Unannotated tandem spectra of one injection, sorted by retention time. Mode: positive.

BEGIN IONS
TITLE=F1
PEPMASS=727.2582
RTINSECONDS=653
156.9919 9
158.9644 16
226.9503 100
227.0290 8
227.9542 15
251.1628 8
291.2003 8
293.1339 8
294.9365 60
295.9482 9
455.0527 9
455.3099 15
456.3173 8
466.2522 8
626.4191 8
681.4157 8
683.6254 8
723.4836 10
END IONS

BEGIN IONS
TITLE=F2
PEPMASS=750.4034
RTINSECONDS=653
158.9629 8
184.8928 22
242.9241 8
252.8687 7
314.1803 7
320.8636 8
388.2059 7
401.1739 7
447.1280 7
455.2971 13
693.3484 9
696.3416 13
706.5333 8
709.3776 100
710.3818 61
711.3110 9
711.3781 86
712.3765 36
END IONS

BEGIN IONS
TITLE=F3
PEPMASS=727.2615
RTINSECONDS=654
158.9654 12
184.8884 4
226.9504 100
227.9538 7
228.9585 4
250.8793 4
252.8766 5
294.9363 56
305.1555 5
311.2452 4
455.0787 5
455.3115 10
456.3014 5
457.3078 4
461.3709 4
524.8300 5
658.4587 4
725.5067 4
END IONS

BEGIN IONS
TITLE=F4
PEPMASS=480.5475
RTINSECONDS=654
149.0250 3
169.0264 4
195.0781 6
235.0367 4
249.0637 4
257.0031 4
270.3094 3
289.1700 6
328.1389 3
337.1570 4
397.2175 4
433.3353 5
441.2953 100
442.2982 41
443.2938 8
465.5182 4
477.3063 10
480.5510 17
END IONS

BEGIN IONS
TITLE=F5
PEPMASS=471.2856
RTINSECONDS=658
200.9535 7
206.9704 6
210.1145 7
270.2442 6
277.1549 7
305.0967 6
312.8239 5
391.7905 5
425.7554 5
426.1332 5
452.3194 8
461.3328 5
468.3098 18
468.3928 10
468.5330 5
469.3253 61
469.3912 5
471.2846 100
END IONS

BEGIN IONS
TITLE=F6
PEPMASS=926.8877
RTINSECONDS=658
158.9621 8
226.9504 17
362.9331 7
367.7135 4
427.2843 4
441.2945 11
455.3127 8
456.3089 6
491.3197 4
492.5391 5
493.4566 4
494.5047 4
494.5665 100
495.5677 39
496.5638 10
497.5726 4
498.9040 8
778.3642 4
END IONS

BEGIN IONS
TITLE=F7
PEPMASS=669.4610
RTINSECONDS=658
107.0821 10
158.9597 13
189.0985 9
235.0698 9
235.1287 15
236.1330 28
265.0479 9
275.0583 9
301.2019 10
319.1172 12
391.2668 10
455.3167 15
456.3195 9
602.5049 9
629.3674 8
633.8839 9
636.2762 10
669.4617 100
END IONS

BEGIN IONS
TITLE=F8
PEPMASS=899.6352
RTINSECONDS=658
226.9478 4
316.1605 3
455.3120 100
456.3144 30
457.3156 5
465.2867 3
465.3901 15
466.3939 5
466.5325 8
467.3104 28
468.3153 6
469.3245 86
469.6713 3
470.3314 19
471.2862 100
472.2890 16
480.5357 4
899.6357 3
END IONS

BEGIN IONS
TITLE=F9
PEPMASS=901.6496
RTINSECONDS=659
455.3136 44
456.3143 12
457.3185 3
466.5306 4
467.3108 11
468.3132 4
469.3274 36
470.3313 13
471.2866 100
472.2896 23
473.2887 9
END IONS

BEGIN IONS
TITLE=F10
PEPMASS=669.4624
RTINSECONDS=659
138.0535 7
158.0239 6
173.1492 8
226.9588 5
235.1323 14
236.1361 6
247.0277 6
305.1074 6
314.2372 5
455.3087 7
456.3045 6
456.7834 5
596.3611 6
602.1537 6
635.4387 6
654.3907 5
666.9767 9
669.4622 100
END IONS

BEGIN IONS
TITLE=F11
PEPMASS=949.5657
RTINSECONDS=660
371.1297 5
441.2946 5
455.3126 100
456.3150 7
476.2461 5
503.2427 5
504.2462 4
513.2703 4
522.5968 17
523.2973 10
523.6003 9
534.2525 5
593.2736 9
653.2832 4
707.3010 5
887.6360 8
947.4520 10
949.5679 15
END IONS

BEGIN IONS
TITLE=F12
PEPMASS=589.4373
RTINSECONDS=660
157.0842 4
158.9615 6
171.0171 6
189.0166 4
399.8283 4
415.8518 4
423.4388 4
443.2864 5
453.2938 4
455.3121 100
455.4021 4
456.3170 27
457.3202 6
523.4366 4
554.1862 4
587.4127 6
587.5728 4
589.4404 30
END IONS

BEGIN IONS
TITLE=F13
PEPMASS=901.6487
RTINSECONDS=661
455.4250 100
456.4266 27
457.4307 5
465.5031 6
466.5075 2
467.4270 14
468.4273 5
469.4433 87
470.4453 30
471.4014 92
472.4060 22
473.4021 5
END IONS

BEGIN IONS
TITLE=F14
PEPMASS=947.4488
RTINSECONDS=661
227.0039 52
431.0185 48
441.4042 84
455.4185 76
456.4290 63
473.0316 48
503.3632 100
505.3876 48
513.3919 85
534.3966 86
565.3865 48
566.3805 46
590.3390 45
592.4155 55
593.4128 93
594.4168 58
621.4156 53
624.5969 54
END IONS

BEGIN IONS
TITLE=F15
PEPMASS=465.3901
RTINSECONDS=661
227.0039 45
278.0319 43
284.8771 38
427.3970 40
428.3893 41
438.3793 40
462.4081 43
462.5461 38
463.4238 47
463.5558 100
END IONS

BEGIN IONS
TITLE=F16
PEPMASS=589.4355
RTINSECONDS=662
157.1201 4
159.0071 5
180.1551 4
211.1770 4
229.1986 4
279.2945 4
309.1760 4
329.2551 7
348.2812 4
408.3685 5
441.3808 4
454.5026 4
455.4241 100
456.4259 30
457.4370 4
485.4759 4
586.5488 4
587.5447 13
END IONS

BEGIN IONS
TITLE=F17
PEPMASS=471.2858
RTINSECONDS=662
469.5558 100
END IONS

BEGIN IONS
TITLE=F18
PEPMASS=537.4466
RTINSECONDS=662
102.1393 19
154.1307 21
201.0450 20
227.0612 24
312.3311 20
316.3196 19
417.4789 23
441.4978 19
454.0003 19
455.5275 50
456.5337 29
467.5497 20
469.5583 100
470.5622 31
471.5612 30
473.5215 21
498.2097 28
534.8168 25
END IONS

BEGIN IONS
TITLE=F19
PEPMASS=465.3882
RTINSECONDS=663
159.0469 67
166.1727 70
189.1078 75
227.0774 68
228.0641 91
279.1018 67
292.0624 65
333.9340 70
407.1918 86
422.4810 98
433.5294 82
462.6619 84
463.5215 100
463.6544 84
463.7395 67
END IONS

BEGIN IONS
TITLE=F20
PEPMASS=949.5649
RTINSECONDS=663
227.0587 23
431.1196 15
455.5322 100
456.5432 14
503.4859 12
519.6857 8
521.7204 9
521.8414 7
522.8451 66
523.5504 17
523.8492 10
534.5139 10
535.4714 8
535.5303 9
593.5599 18
594.5612 12
681.6249 8
947.9047 17
END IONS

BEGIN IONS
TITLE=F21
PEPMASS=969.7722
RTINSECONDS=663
227.0600 4
363.1014 5
455.5321 33
456.5333 14
457.5331 4
469.5537 18
470.5604 10
522.8474 5
523.5469 4
536.7343 7
536.8621 5
537.5663 7
537.6134 4
537.7078 100
538.7100 41
539.7147 9
839.2319 4
968.1412 5
END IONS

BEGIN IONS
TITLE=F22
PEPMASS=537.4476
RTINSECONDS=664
106.1207 20
156.0871 16
172.0935 22
189.0070 17
314.0227 16
323.1289 16
329.3418 16
337.0840 20
455.5306 29
456.5289 18
465.7146 17
468.5351 16
469.5502 100
470.5465 47
517.8894 17
534.7378 16
535.6384 27
535.9241 19
END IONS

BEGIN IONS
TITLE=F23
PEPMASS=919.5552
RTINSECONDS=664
469.5542 100
470.5623 29
471.5166 28
471.5634 18
485.5355 31
486.5404 10
531.4967 11
535.4921 11
535.5303 19
536.5015 10
559.4973 11
563.5331 14
578.5666 15
591.5416 12
622.5902 19
651.5918 13
901.9927 11
902.9952 15
END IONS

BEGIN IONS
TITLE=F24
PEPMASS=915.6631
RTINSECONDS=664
469.5553 100
470.5581 42
471.5184 11
471.5617 9
477.4968 7
480.7793 17
485.5392 17
491.4802 8
503.4800 7
506.5081 14
518.4774 7
519.5364 6
531.4780 11
549.5095 7
563.5369 7
578.5641 14
604.5620 16
622.5809 8
END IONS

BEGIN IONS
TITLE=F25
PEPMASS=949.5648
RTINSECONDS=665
227.0603 18
236.2843 8
441.5122 23
442.5378 8
455.5346 100
456.5402 11
504.4906 13
515.6942 8
521.7040 12
522.8494 72
523.5480 17
523.8507 11
534.5129 15
593.5620 17
653.5984 9
681.6191 10
888.0694 11
947.9113 31
END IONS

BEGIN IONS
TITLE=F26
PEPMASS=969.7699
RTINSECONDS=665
431.1298 12
455.5310 76
456.5419 19
469.5528 62
470.5552 35
521.7031 11
523.8556 21
524.8583 19
535.7029 15
537.5806 15
537.7078 100
538.7102 52
539.7070 11
540.7183 13
737.8314 13
771.2170 14
839.2489 11
968.1554 15
END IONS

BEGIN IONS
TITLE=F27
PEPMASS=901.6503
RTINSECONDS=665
455.5356 84
456.5388 34
457.5426 4
467.5387 3
469.5585 100
470.5616 37
471.5168 11
471.5637 5
472.5197 2
END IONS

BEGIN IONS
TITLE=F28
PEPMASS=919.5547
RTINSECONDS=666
455.5343 8
469.5569 100
470.5602 54
471.5160 10
471.5670 9
472.5687 6
477.5020 11
485.5394 13
506.5164 10
518.4858 7
519.5302 7
549.5143 6
563.5356 11
564.5374 7
578.5721 11
605.5660 7
622.5829 7
652.6133 6
END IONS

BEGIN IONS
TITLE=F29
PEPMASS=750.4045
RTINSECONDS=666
693.6793 4
694.6849 2
709.7250 100
709.8275 2
710.7286 42
711.7252 45
712.7267 19
713.7344 4
748.2338 2
END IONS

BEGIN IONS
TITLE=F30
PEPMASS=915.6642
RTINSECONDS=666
315.3165 3
467.5439 3
469.5561 100
470.5590 33
471.5103 8
471.5599 10
477.4940 4
480.7841 6
481.7848 4
485.5391 6
491.4871 4
506.5154 4
518.4759 4
536.4973 4
563.5383 4
578.5742 10
605.5614 3
622.5772 5
END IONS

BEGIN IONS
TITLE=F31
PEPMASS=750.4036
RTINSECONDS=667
227.0629 3
631.7295 4
653.6124 2
693.6767 6
694.6878 3
695.6813 3
709.7233 100
710.7250 51
711.7217 52
712.7249 23
713.7305 3
748.8734 2
END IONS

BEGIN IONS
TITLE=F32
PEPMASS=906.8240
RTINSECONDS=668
159.0434 4
227.0613 7
315.3059 4
330.3334 4
455.5332 73
456.5364 89
457.5394 35
458.5471 6
469.5554 85
470.5589 100
471.5144 15
471.5622 41
472.5191 8
472.5654 6
473.5130 6
494.7969 3
635.1760 3
904.1096 6
END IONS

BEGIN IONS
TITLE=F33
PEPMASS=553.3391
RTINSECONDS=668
167.1829 5
196.9455 5
385.3286 6
425.0666 5
441.4315 6
442.4319 6
443.4380 6
454.8368 5
455.5323 19
456.5420 10
469.5559 5
497.5185 100
498.5251 37
499.5243 7
500.5413 5
550.8276 7
550.9818 5
551.2622 5
END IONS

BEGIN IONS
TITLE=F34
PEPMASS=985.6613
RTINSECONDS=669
227.0599 9
325.3042 9
455.5303 30
456.5280 13
469.5550 100
470.5581 34
497.5153 30
497.6018 9
536.8347 9
537.5728 25
537.7074 29
539.8477 9
544.5850 10
551.9073 9
553.5998 9
554.6161 11
554.7227 13
573.5385 9
END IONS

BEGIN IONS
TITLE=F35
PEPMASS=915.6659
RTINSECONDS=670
469.5562 100
470.5592 40
471.5617 6
END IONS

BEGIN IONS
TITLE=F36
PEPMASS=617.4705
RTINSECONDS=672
130.1011 27
135.1813 31
147.1147 31
171.1882 28
238.2370 29
338.2989 35
363.0925 33
437.4843 27
455.5244 44
456.0174 36
469.5591 100
470.5696 30
519.2936 31
583.1747 28
589.1895 31
590.3593 39
614.1984 27
615.7581 28
END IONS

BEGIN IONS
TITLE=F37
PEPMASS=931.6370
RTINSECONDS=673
227.0582 13
363.1023 14
455.5399 13
469.5549 14
470.5567 12
480.9278 9
481.5597 16
481.7901 10
482.7626 12
483.5828 16
484.5746 10
485.5394 100
486.5411 23
487.5459 20
489.4209 10
494.8109 23
495.4816 9
495.8125 38
END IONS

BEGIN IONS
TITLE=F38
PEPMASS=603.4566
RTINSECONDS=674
157.1595 7
173.1002 6
181.2126 8
211.2307 7
217.0272 7
293.2582 7
329.3255 7
456.5409 7
468.0239 7
469.1184 6
469.5544 100
470.5548 26
508.7965 8
534.6479 8
537.7053 8
581.9453 6
582.1470 6
600.7266 7
END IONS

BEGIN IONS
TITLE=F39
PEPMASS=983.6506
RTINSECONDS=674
399.3594 5
400.3678 4
455.5210 5
469.1701 5
469.4418 5
469.5538 100
469.6635 5
470.5602 25
471.5574 7
510.6076 4
533.6987 5
535.6702 4
537.5696 18
537.7118 8
539.5873 6
540.5326 4
554.7310 5
657.7621 4
END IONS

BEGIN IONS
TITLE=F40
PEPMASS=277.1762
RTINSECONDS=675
65.9302 94
130.0080 92
177.2178 100
209.1842 84
210.8690 70
245.1848 90
275.2179 78
275.2759 86
END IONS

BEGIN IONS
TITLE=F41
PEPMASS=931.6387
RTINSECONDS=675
227.0616 14
363.0965 12
455.5346 19
469.5531 23
470.5605 16
481.5617 13
482.5571 12
482.7527 10
483.5813 24
483.7532 17
484.5858 10
485.5349 100
486.5385 33
494.8036 29
495.8069 11
496.8103 14
729.1556 11
930.0287 9
END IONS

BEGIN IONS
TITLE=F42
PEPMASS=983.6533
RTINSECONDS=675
171.0893 5
201.1694 6
227.0605 9
278.9823 6
371.3513 5
469.5551 100
470.5564 46
474.0721 5
527.5323 5
534.7211 7
537.5750 15
538.7104 8
539.5872 8
540.5871 8
852.0032 5
916.1079 10
981.0526 7
982.1016 6
END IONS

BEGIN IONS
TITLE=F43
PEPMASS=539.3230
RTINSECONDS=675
165.1249 5
184.9942 3
227.0643 3
281.2478 4
336.9968 4
405.3103 3
441.4991 3
443.6726 4
469.5549 100
470.5587 45
470.6601 3
471.5648 13
472.5742 3
498.5745 4
500.7415 4
535.8311 4
536.8396 8
537.7198 4
END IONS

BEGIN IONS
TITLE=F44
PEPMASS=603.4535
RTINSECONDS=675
146.1794 10
157.1618 12
158.1754 7
159.0420 12
176.1541 8
192.1201 8
329.3383 9
363.1078 7
463.5341 7
469.5564 100
470.5570 36
471.5555 10
471.7345 8
573.6335 9
600.1603 8
600.7056 7
601.7251 8
601.7805 9
END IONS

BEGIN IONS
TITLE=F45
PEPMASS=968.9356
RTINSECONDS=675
160.0486 10
227.0651 20
295.0811 11
363.1079 19
374.1915 12
455.5317 47
457.0468 13
469.5538 52
470.5621 21
519.6842 17
522.5833 10
522.8472 100
523.5442 10
523.8560 62
524.8579 13
525.5529 14
536.9421 10
537.5820 11
END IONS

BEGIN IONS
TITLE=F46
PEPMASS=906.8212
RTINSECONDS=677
227.0598 26
363.1013 9
455.5329 61
456.5377 89
457.5415 33
458.5463 9
469.5552 55
470.5559 100
471.5616 46
472.5710 6
635.1803 7
703.2027 6
771.2197 6
817.9531 5
874.0122 5
874.5300 6
903.5466 4
904.0868 6
END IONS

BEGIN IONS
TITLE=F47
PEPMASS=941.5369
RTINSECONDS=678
227.0603 11
363.0960 7
469.5511 9
494.8059 100
495.8082 49
496.8120 15
497.8108 5
498.4798 5
499.1498 6
499.4500 5
506.6658 4
508.8225 6
522.8453 5
540.4770 5
571.5037 4
586.5332 5
635.1927 6
643.5580 6
END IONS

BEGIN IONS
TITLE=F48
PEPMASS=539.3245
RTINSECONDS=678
108.1315 3
227.0735 2
266.0945 2
399.3611 7
401.2889 3
441.5121 2
469.5554 100
470.5584 23
471.5670 4
472.0230 3
473.4412 2
498.5659 2
507.5489 3
507.8225 2
520.8534 2
536.8434 8
536.8654 6
537.6998 3
END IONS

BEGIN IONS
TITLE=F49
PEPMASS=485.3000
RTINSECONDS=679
159.0455 7
173.2103 7
218.0725 9
227.0652 9
313.7227 8
330.3393 9
353.0634 10
363.0993 18
430.2825 8
441.5089 16
442.5095 9
451.2185 8
480.7844 17
481.7822 21
482.7722 17
483.5767 100
483.6964 11
483.7631 20
END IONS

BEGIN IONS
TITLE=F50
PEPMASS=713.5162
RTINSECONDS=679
204.0626 65
214.2094 64
227.0575 60
244.0570 60
245.2006 65
263.2557 76
363.0930 100
457.4728 71
468.5624 71
481.5483 73
550.7437 64
580.0884 60
584.1564 68
602.5283 65
635.6962 60
640.6998 65
648.9088 67
679.7478 71
END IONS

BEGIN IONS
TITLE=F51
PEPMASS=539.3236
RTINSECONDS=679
146.1892 3
239.0675 3
266.1108 3
276.9249 3
299.2059 3
339.0100 3
374.8274 3
399.3681 3
417.3128 3
438.5305 3
469.5549 100
470.2919 3
470.5557 35
471.5599 6
536.8381 6
536.8751 5
537.6670 3
537.7119 5
END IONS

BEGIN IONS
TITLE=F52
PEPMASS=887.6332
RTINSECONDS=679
159.0370 5
175.0385 5
227.0608 11
299.0200 5
332.8078 5
438.7189 30
439.7163 8
439.9991 5
441.5113 59
442.5122 12
443.5157 6
455.5326 100
456.5353 19
469.5549 58
470.5577 29
471.5614 10
499.1395 5
703.3561 5
END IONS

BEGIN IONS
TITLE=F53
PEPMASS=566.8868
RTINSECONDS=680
91.0300 8
108.0198 8
109.1170 10
156.0944 9
159.0411 28
160.0437 11
226.9835 9
227.0603 35
229.0666 8
295.0840 26
363.1048 51
364.1095 9
431.1251 38
455.5364 10
469.1529 9
469.5547 100
470.5583 35
523.5989 10
END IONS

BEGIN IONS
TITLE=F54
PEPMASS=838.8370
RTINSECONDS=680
227.0620 100
295.0814 13
325.0099 11
363.0946 16
389.0474 12
395.0765 9
431.1179 22
438.7056 9
457.0940 10
470.5646 9
498.3748 10
499.1375 16
567.1578 27
567.2269 9
595.8333 9
635.1818 34
703.1911 31
771.2292 21
END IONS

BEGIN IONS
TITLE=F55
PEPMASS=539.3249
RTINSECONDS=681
201.0480 3
227.0582 2
237.0188 3
337.0923 2
371.3436 2
399.3632 14
469.5556 100
470.5600 36
471.5620 7
472.0366 2
536.8391 4
536.8735 10
537.6049 2
537.7067 3
END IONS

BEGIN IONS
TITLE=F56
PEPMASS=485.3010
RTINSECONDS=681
284.1462 5
294.2405 5
295.0777 5
316.3299 6
330.3391 6
381.2598 6
421.4665 6
441.5155 12
442.5119 7
443.5179 5
453.4917 8
469.5665 5
470.6628 5
482.7697 10
482.9508 6
483.5196 5
483.5768 100
483.7509 6
END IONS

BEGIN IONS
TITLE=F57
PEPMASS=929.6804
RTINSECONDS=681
159.0468 8
315.3127 5
329.3239 6
363.1007 6
469.5540 91
470.5587 27
471.5637 9
480.7790 8
481.5604 9
481.7809 4
482.7835 6
483.5765 100
484.5786 18
485.5367 26
485.5796 7
486.5404 9
494.7999 21
495.8065 5
END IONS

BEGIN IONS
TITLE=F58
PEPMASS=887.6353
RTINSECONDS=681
159.0403 11
189.1079 8
227.0623 23
320.3611 8
433.1319 8
438.7120 63
439.7168 35
441.5112 85
442.1309 8
442.5127 25
454.2848 8
455.5317 87
456.5403 19
469.5538 100
470.5580 22
483.5871 9
555.5865 13
738.3223 9
END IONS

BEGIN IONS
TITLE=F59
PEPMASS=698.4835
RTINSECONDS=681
137.1255 23
227.0608 100
249.2984 20
250.3076 33
295.0914 21
363.1005 24
374.0529 18
431.1180 84
447.5258 23
469.5489 40
471.5572 20
499.1299 32
551.7434 22
567.1520 49
600.9262 20
630.8116 19
635.1933 20
654.7325 18
END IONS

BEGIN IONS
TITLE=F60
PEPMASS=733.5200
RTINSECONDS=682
227.0580 84
259.1843 31
292.3348 41
363.1088 36
427.3183 31
431.1162 66
469.5406 40
494.8156 28
698.8284 83
699.3210 100
699.8267 66
710.8348 28
723.5224 29
729.8777 37
729.9119 37
730.8644 39
731.8479 40
731.9026 54
END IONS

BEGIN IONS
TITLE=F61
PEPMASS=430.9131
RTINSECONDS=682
127.1459 8
141.0743 12
149.0948 18
159.0422 29
227.0608 100
229.0785 6
261.2040 7
275.2906 11
295.0834 7
299.2779 8
319.0156 7
320.1473 7
427.5210 18
428.5042 6
END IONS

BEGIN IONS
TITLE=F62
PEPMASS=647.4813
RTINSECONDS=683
131.1613 50
227.0643 60
257.1948 47
323.2881 45
335.3828 100
336.3806 80
363.1028 85
379.2102 50
447.0921 43
469.5585 47
479.1217 54
527.5597 46
580.7593 42
600.8724 42
611.6899 51
611.7293 58
612.2148 71
645.7861 78
END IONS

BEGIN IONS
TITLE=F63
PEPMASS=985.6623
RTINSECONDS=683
227.0606 11
399.3619 22
400.3622 8
467.5327 7
469.5555 100
470.5617 29
471.5732 14
520.7554 7
522.8505 16
523.8588 7
535.7342 8
537.7090 13
539.5190 7
539.5843 52
540.5904 46
565.5400 7
649.8213 7
982.1198 10
END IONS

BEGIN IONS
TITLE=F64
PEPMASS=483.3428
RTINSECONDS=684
227.0583 9
306.2991 9
307.8898 10
313.3149 9
343.3479 11
351.0597 8
395.4798 10
407.4250 9
407.7947 8
416.6580 9
440.7089 8
441.1687 9
441.5060 30
449.2878 10
480.7801 100
481.4891 14
481.5580 23
481.7848 81
END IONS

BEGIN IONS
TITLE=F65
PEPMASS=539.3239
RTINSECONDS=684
313.3170 6
318.9517 9
331.0087 6
337.0807 5
343.3262 6
391.2475 6
399.3669 17
399.4166 7
469.5545 100
470.5605 45
471.5597 22
483.5896 8
506.7372 6
536.7276 8
536.8348 11
536.8712 42
537.2350 7
537.7066 8
END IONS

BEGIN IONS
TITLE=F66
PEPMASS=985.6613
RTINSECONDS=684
201.0545 10
227.0618 46
329.2437 11
399.3705 12
431.1140 12
469.5521 100
470.5594 38
471.5664 9
484.7285 11
537.5762 14
539.5876 97
540.5909 19
541.5934 14
643.7109 11
713.1662 9
837.8961 10
916.0856 10
984.0356 11
END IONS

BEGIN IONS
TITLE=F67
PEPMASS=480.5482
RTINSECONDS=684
172.2029 56
244.0577 61
267.2321 67
301.3616 69
329.3338 56
343.3779 70
346.1389 58
389.9335 59
406.9992 59
413.4622 56
413.7132 55
427.9564 73
441.5132 100
442.5021 63
444.5283 63
454.2084 63
462.4375 61
478.5032 58
END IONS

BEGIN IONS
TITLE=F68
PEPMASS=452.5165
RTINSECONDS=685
184.2153 70
184.9796 80
253.0012 58
283.0266 88
308.3510 80
315.1237 73
315.3040 100
386.3607 62
436.6846 62
END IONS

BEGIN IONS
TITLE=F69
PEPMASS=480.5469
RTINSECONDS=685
137.1021 39
149.0939 41
160.1946 40
167.7985 100
189.1133 55
311.1818 38
316.3404 42
334.2106 42
343.3631 37
392.3034 39
394.9495 58
427.3923 46
432.3450 42
441.5133 70
445.5024 44
463.7697 39
477.9938 39
478.6599 50
END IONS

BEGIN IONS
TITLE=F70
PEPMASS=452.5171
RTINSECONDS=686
149.0952 66
179.0723 80
184.9780 87
227.0652 82
259.1522 66
288.2817 100
305.0844 62
330.3332 68
385.3557 68
411.1945 64
411.9093 82
450.6558 64
END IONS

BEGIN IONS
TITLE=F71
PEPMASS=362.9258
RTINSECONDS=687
91.0222 5
143.0863 4
159.0025 4
159.0406 100
161.0472 4
194.1920 4
227.0606 84
228.0641 4
247.0959 4
295.2724 4
307.3170 4
356.2629 4
360.4068 8
361.3358 5
361.3723 7
361.4121 16
END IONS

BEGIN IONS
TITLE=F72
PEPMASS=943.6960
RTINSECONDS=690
227.0600 4
363.1017 3
431.1230 2
480.7744 3
483.5779 100
484.5817 32
485.5366 3
485.5814 3
493.6903 3
494.8027 24
495.8095 10
496.8101 3
499.1447 2
499.4626 2
499.5581 5
941.9897 5
END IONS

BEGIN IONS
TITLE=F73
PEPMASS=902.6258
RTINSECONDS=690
227.0636 26
363.1024 29
431.1231 17
438.7145 19
441.5082 25
442.5109 16
452.7371 14
455.5294 70
456.5366 31
469.5575 100
470.5609 32
483.5755 28
484.5816 14
567.1607 11
568.1686 9
623.5484 11
703.1998 11
771.2170 25
END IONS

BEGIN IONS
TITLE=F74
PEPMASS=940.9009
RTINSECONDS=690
159.0428 3
227.0624 10
343.3593 3
364.0984 3
469.5527 4
480.7803 3
481.5704 3
483.5768 100
484.5795 24
485.5865 6
493.7046 7
494.7042 3
494.8027 31
495.8062 13
496.8089 3
508.8453 3
557.4805 5
567.1699 3
END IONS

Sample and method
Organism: Cyanobacteria
MS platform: maXis
Preparation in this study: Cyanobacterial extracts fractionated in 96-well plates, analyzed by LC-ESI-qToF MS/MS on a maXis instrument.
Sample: method: LC-ESI-qToF MS/MS, maXis
Study: Cyanobacteria
MassIVE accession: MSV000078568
